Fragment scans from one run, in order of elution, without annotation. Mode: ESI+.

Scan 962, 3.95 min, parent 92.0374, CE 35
{52.0190, 1000}  {65.0268, 185}  {92.0375, 93}  {66.0220, 51}  {82.0470, 50}  {58.9263, 49}

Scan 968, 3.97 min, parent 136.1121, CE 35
{136.1122, 1000}  {121.0889, 20}

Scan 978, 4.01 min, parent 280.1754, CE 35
{239.1396, 1000}  {149.0233, 655}  {150.0266, 579}  {145.0134, 494}  {101.0772, 472}  {108.9690, 441}

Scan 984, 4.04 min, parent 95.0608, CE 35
{95.0609, 1000}  {54.0346, 259}  {67.0550, 154}  {53.9983, 142}  {68.0503, 126}  {72.0286, 51}  {73.9257, 51}

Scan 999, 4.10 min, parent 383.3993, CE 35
{193.1335, 1000}  {217.8314, 620}  {128.9537, 358}  {217.8187, 255}  {313.1759, 174}  {159.9103, 140}  {102.8803, 136}  {159.9025, 135}  {76.9277, 129}

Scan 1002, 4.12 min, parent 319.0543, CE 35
{234.0772, 1000}  {144.9930, 269}  {112.0735, 110}  {128.9537, 88}  {226.9419, 65}  {259.8531, 46}  {89.0600, 44}  {87.0650, 41}  {163.0038, 41}  {183.2018, 40}  {146.0004, 40}  {141.9691, 39}  {164.0197, 37}  {127.9395, 37}

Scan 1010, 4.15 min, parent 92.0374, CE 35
{52.0190, 1000}  {92.0374, 173}  {65.0267, 172}  {71.0456, 101}  {71.0538, 83}  {57.9802, 82}  {62.9245, 68}  {71.0348, 65}

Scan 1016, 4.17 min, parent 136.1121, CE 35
{136.1122, 1000}  {121.0889, 18}

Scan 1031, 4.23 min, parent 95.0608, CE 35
{95.0609, 1000}  {54.0346, 250}  {67.0550, 124}  {53.9983, 120}  {68.0502, 78}  {72.0286, 69}  {73.9017, 65}  {83.0794, 47}

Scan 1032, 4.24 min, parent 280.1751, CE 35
{239.1388, 1000}  {97.3182, 494}  {53.7336, 432}  {61.2711, 422}  {92.4236, 420}

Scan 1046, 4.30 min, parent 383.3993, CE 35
{193.1340, 1000}  {217.2126, 823}  {128.9538, 458}  {313.1756, 296}  {74.0294, 200}  {70.9212, 184}  {351.9898, 176}  {354.9663, 172}  {76.0833, 167}  {72.9684, 159}  {208.0577, 158}  {99.0970, 157}  {72.9709, 156}  {232.7486, 155}  {284.3289, 154}  {98.0107, 152}  {135.0963, 148}  {172.1267, 145}  {73.9649, 139}

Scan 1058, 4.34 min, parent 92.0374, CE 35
{52.0190, 1000}  {65.0267, 248}  {66.0219, 86}  {92.0373, 79}  {75.0976, 70}

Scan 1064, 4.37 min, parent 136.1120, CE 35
{136.1122, 1000}  {121.0889, 22}

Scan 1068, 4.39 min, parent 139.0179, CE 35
{121.0400, 1000}  {56.9656, 102}  {93.0454, 34}

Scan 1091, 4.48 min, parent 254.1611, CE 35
{192.0769, 1000}  {209.1034, 854}  {128.9537, 244}  {149.0715, 84}  {175.0501, 46}

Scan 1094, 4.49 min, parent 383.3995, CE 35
{193.1338, 1000}  {217.8318, 810}  {128.9535, 560}  {217.8193, 340}  {313.1751, 284}  {364.8658, 223}  {299.0771, 191}  {347.1947, 178}  {112.9361, 172}  {154.9793, 172}  {379.0101, 169}  {74.0604, 169}  {81.9074, 164}  {321.2926, 164}  {83.0460, 159}  {206.9375, 159}  {73.9687, 156}  {51.0168, 151}  {122.9960, 149}

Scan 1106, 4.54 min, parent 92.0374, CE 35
{52.0190, 1000}  {65.0267, 214}  {92.0373, 156}  {50.9117, 95}  {59.0550, 80}  {78.9359, 76}

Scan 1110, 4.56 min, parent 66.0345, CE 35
{66.0346, 1000}  {58.0211, 22}  {64.4279, 22}  {58.9115, 21}  {58.2154, 21}

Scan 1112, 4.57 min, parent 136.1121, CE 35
{136.1122, 1000}  {121.0889, 17}

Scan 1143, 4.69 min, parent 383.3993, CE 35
{193.1338, 1000}  {217.8262, 793}  {128.9538, 471}  {217.8136, 332}  {313.1745, 324}  {364.8674, 283}  {76.9569, 164}  {83.0862, 148}  {317.3439, 146}  {301.9728, 145}  {183.0167, 142}

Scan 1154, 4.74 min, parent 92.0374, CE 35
{52.0190, 1000}  {65.0268, 203}  {92.0375, 97}  {66.0220, 66}  {65.0292, 58}  {62.9023, 57}

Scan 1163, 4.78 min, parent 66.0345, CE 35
{66.0346, 1000}  {58.1540, 27}  {51.8119, 25}  {52.8177, 23}  {58.5033, 21}

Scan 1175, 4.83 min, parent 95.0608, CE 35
{95.0609, 1000}  {54.0347, 270}  {53.9983, 161}  {67.0550, 141}  {68.0502, 139}  {72.0284, 65}  {77.0080, 57}  {77.0403, 56}  {77.9927, 55}  {67.8917, 47}

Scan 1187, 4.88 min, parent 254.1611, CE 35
{192.0768, 1000}  {209.1033, 917}  {128.9537, 283}  {219.1578, 128}  {149.0712, 105}  {175.0499, 50}  {73.9336, 34}

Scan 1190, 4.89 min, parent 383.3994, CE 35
{193.1335, 1000}  {217.8243, 752}  {313.1754, 374}  {128.9537, 368}  {301.9958, 200}  {296.1344, 189}  {338.9140, 171}  {273.7080, 170}  {378.3606, 168}  {365.2068, 168}  {191.0530, 158}  {62.9824, 158}  {190.8127, 157}  {65.9391, 157}  {166.8742, 155}  {282.0156, 146}  {303.1931, 146}  {150.9219, 141}  {186.8842, 136}  {92.9285, 135}

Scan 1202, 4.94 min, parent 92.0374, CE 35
{52.0190, 1000}  {65.0267, 197}  {92.0373, 165}  {74.0685, 119}  {66.0219, 102}

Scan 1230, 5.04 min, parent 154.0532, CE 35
{154.0534, 1000}  {58.0660, 286}  {72.0815, 110}  {59.0738, 33}  {109.0651, 10}

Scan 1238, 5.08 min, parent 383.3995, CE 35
{193.1337, 1000}  {128.9536, 316}  {220.7501, 250}  {313.1754, 248}  {364.8661, 213}  {196.1694, 183}  {145.0862, 182}  {176.0477, 151}  {52.8996, 145}  {89.0573, 143}  {51.0132, 137}

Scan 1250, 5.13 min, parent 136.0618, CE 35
{136.0619, 1000}  {119.0356, 15}

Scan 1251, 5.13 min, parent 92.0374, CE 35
{52.0190, 1000}  {65.0268, 167}  {92.0373, 95}  {57.0344, 66}  {74.9591, 63}

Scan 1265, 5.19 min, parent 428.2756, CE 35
{325.3304, 1000}  {193.1333, 442}  {319.2923, 357}  {260.0518, 342}  {167.7998, 304}  {96.9457, 291}  {121.1602, 285}  {56.0006, 279}

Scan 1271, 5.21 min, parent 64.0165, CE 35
{52.7024, 1000}  {52.4045, 922}  {52.6123, 921}  {53.1902, 856}

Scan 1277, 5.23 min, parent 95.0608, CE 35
{95.0610, 1000}  {54.0347, 223}  {68.0502, 113}  {53.9983, 100}  {67.0551, 68}  {72.0285, 54}

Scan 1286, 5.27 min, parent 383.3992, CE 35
{193.1338, 1000}  {128.9537, 521}  {220.7434, 491}  {313.1751, 282}  {145.0863, 260}  {365.2072, 208}  {91.0114, 203}  {118.0857, 172}  {287.9354, 166}  {73.8822, 163}  {339.2468, 158}  {117.8774, 157}  {108.9784, 153}  {155.0127, 146}

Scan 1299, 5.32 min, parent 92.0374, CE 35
{52.0190, 1000}  {92.0373, 165}  {65.0268, 146}  {66.0220, 103}  {81.1020, 75}  {56.9246, 67}  {73.9311, 63}

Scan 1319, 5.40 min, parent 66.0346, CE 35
{66.0346, 1000}  {56.6809, 26}  {59.0259, 25}

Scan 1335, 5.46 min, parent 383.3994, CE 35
{193.1340, 1000}  {128.9540, 429}  {218.7527, 367}  {313.1766, 252}  {364.8657, 246}  {208.8465, 123}  {73.9097, 116}  {63.8827, 116}  {92.1165, 113}  {291.2262, 113}  {281.1477, 111}

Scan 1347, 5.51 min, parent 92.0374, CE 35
{52.0190, 1000}  {65.0268, 158}  {92.0375, 150}  {81.0686, 79}  {75.1011, 78}

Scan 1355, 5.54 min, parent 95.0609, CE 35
{95.0609, 1000}  {54.0347, 212}  {53.9983, 137}  {67.0550, 111}  {68.0502, 92}  {77.9925, 69}  {73.9804, 63}  {68.0641, 57}  {84.0216, 53}  {84.9266, 48}  {68.0621, 45}

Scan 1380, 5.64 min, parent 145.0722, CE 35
{145.0723, 1000}  {101.0555, 62}  {100.0795, 54}  {121.9665, 49}  {101.0616, 45}  {100.0857, 34}  {102.0587, 29}  {130.0534, 27}  {130.0596, 22}  {101.0827, 14}  {62.9298, 9}  {131.0568, 6}

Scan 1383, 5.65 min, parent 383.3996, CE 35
{193.1338, 1000}  {220.8964, 456}  {313.1751, 391}  {165.1389, 209}  {138.0638, 176}  {57.0707, 171}  {86.0524, 165}  {166.1530, 160}  {88.0427, 159}  {80.9735, 157}  {130.1200, 152}  {197.8170, 148}

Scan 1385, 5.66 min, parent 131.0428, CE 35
{107.9508, 1000}  {71.0503, 620}  {110.0905, 614}

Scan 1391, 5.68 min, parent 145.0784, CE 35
{145.0784, 1000}  {101.0553, 107}  {100.0794, 87}  {101.0615, 78}  {121.9664, 72}  {100.0856, 60}  {102.0587, 56}  {130.0532, 54}  {130.0595, 35}  {101.0828, 15}  {131.0565, 12}  {62.9298, 9}

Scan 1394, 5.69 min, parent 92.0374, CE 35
{52.0190, 1000}  {65.0268, 183}  {66.0221, 157}  {92.0374, 117}  {76.9058, 89}

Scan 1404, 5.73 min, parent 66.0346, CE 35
{66.0346, 1000}  {58.2984, 30}  {56.2659, 26}  {53.3378, 24}  {52.3983, 24}  {54.0748, 21}

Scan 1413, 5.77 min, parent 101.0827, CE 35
{101.0828, 1000}  {59.0611, 16}  {84.0689, 16}  {88.0817, 8}  {84.0892, 7}  {84.1034, 6}

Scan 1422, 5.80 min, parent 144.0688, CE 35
{144.0688, 1000}  {101.0554, 39}  {100.0520, 38}  {100.0582, 36}  {99.0761, 34}  {129.0499, 24}  {99.0823, 22}  {100.0795, 20}  {129.0563, 17}  {101.0614, 16}  {130.0533, 12}  {100.0857, 9}  {102.0587, 7}  {121.9664, 7}

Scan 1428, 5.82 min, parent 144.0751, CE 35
{144.0751, 1000}  {100.0520, 67}  {101.0554, 63}  {100.0582, 60}  {99.0761, 59}  {99.0823, 48}  {100.0794, 37}  {129.0499, 36}  {101.0615, 32}  {129.0562, 29}  {130.0533, 17}  {100.0856, 12}  {121.9662, 12}  {102.0586, 9}

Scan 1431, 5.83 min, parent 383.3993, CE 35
{193.1335, 1000}  {219.1406, 547}  {313.1769, 414}  {196.1699, 180}  {365.2096, 143}  {128.9538, 137}  {341.9617, 136}  {159.1172, 128}  {64.0379, 119}  {73.8844, 103}

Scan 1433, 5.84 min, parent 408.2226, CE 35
{195.1232, 1000}  {322.9089, 701}  {89.0603, 585}  {382.1073, 568}  {73.9599, 540}  {117.1526, 515}  {74.0009, 505}  {178.0842, 482}  {113.1295, 476}  {172.0597, 446}  {54.0699, 411}

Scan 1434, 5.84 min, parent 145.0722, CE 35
{145.0722, 1000}  {101.0554, 64}  {101.0616, 55}  {100.0795, 54}  {100.0856, 35}  {102.0587, 30}  {130.0533, 26}  {121.9664, 19}  {130.0596, 15}  {101.0828, 12}  {131.0565, 6}

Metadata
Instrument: Q Exactive
Preparation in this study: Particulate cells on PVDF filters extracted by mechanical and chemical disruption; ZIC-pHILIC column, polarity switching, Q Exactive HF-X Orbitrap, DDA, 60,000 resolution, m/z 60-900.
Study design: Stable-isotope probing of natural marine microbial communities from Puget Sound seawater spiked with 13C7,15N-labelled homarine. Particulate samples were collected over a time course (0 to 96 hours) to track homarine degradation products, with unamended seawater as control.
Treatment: 13C7,15N-labelled homarine
Time: 12 hours
Dose: 90 nM
Material: marine particulate matter on filter
Latitude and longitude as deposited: 48.15 N, 123.01 W
Method: HILIC positive mode DDA
Setting: Puget Sound seawater, 8 m depth, summer
Data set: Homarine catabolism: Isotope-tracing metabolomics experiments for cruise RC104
